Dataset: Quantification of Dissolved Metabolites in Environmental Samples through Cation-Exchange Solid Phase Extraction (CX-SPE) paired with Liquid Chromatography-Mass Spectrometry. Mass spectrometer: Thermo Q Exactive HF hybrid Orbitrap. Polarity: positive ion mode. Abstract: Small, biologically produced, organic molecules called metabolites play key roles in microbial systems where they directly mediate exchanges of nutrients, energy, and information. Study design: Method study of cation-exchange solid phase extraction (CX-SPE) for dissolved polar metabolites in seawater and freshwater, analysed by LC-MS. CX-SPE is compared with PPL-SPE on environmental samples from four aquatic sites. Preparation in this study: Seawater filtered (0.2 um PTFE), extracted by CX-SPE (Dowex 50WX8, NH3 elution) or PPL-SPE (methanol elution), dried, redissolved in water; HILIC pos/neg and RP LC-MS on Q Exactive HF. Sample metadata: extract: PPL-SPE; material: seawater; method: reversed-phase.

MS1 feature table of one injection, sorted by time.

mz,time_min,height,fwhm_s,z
197.537,9.56,8.3e4,2,2
337.075,9.56,7.7e4,3,-
218.050,9.57,8.4e4,3,-
247.596,9.58,1.3e5,3,-
119.086,9.58,1.2e5,3,-
453.168,9.58,1.0e5,3,-
612.375,9.58,7.4e4,3,-
437.194,9.58,3.4e5,3,1
514.317,9.58,2.4e5,3,1
268.110,9.58,1.2e5,3,2
488.099,9.58,8.3e4,3,-
162.985,9.59,8.1e4,134,-
281.139,9.59,7.6e4,3,-
135.081,9.59,6.4e4,4,-
297.243,9.59,7.1e4,5,-
303.196,9.60,8.5e4,3,-
440.171,9.60,7.9e4,4,-
124.041,9.60,1.1e5,12,-
383.061,9.61,7.4e4,5,-
162.547,9.61,6.4e4,62,-
277.217,9.62,1.1e5,5,-
352.155,9.62,1.1e5,4,-
380.186,9.63,6.3e4,3,-
517.229,9.65,1.1e5,3,1
297.073,9.65,2.0e5,5,1
534.256,9.65,2.0e5,3,1
562.287,9.65,8.9e4,3,-
327.159,9.67,1.3e5,3,-
317.212,9.68,2.9e5,4,-
329.215,9.68,9.0e4,11,-
124.041,9.69,1.1e5,6,-
468.166,9.69,8.0e4,3,-
488.207,9.69,8.7e4,4,-
256.227,9.71,1.1e5,7,-
488.099,9.71,1.0e5,7,-
404.265,9.71,9.4e4,8,-
295.227,9.71,7.5e4,7,-
355.238,9.72,2.8e5,3,1
283.191,9.72,1.6e5,3,1
328.249,9.72,8.6e4,3,-
281.248,9.72,1.4e5,3,-
219.138,9.72,1.2e5,3,-
300.217,9.72,1.1e5,3,-
474.211,9.73,3.3e5,5,-
279.207,9.73,3.2e5,4,-
291.253,9.73,2.0e5,3,1
299.258,9.73,1.1e5,3,-
308.280,9.73,3.4e5,3,1
315.123,9.73,1.9e5,3,1
313.235,9.73,1.2e5,3,-
336.311,9.73,9.6e4,3,-
337.105,9.74,4.4e5,4,1
360.181,9.74,2.7e5,4,1
102.092,9.74,1.9e5,15,-
332.150,9.74,1.7e5,4,1
166.065,9.74,1.3e5,445,-
410.160,9.75,7.3e4,8,-
433.184,9.75,7.1e4,6,-
430.202,9.75,2.3e5,4,1
475.214,9.75,8.3e4,6,-
267.091,9.76,7.7e4,3,-
102.092,9.77,1.8e5,2,-
230.248,9.77,8.8e4,4,-
472.213,9.77,7.3e4,3,-
335.280,9.78,2.6e5,3,1
357.261,9.78,1.3e5,3,-
437.175,9.78,7.9e4,4,1
380.338,9.78,7.5e4,3,-
239.623,9.78,2.0e5,3,2
222.543,9.79,6.0e4,32,-
379.306,9.79,1.6e5,3,1
401.288,9.79,1.4e5,4,1
337.235,9.79,6.7e4,3,-
410.052,9.79,6.3e4,4,-
332.280,9.80,2.1e5,3,1
297.243,9.80,1.6e5,3,1
315.253,9.80,1.4e5,3,1
218.130,9.80,9.9e4,3,2
356.280,9.80,8.0e4,3,-
279.232,9.80,1.6e5,3,1
331.231,9.81,3.2e5,7,1
440.359,9.81,3.4e5,3,1
209.077,9.83,1.4e5,23,-
219.138,9.83,1.1e5,3,2
299.034,9.83,8.8e4,5,-
299.258,9.84,1.6e5,3,-
216.097,9.84,1.3e5,42,-
484.385,9.84,1.0e5,3,1
281.248,9.84,7.4e4,3,-
303.232,9.84,7.3e4,4,-
188.564,9.87,4.2e5,16,-
488.099,9.87,9.1e4,4,-
267.172,9.87,6.4e4,4,-
102.092,9.90,2.0e5,17,-
200.201,9.91,1.2e5,4,-
442.202,9.91,2.4e5,4,1
273.091,9.91,7.8e4,4,2
470.233,9.91,7.8e4,4,1
502.242,9.92,2.1e5,5,1
313.180,9.92,1.0e5,3,1
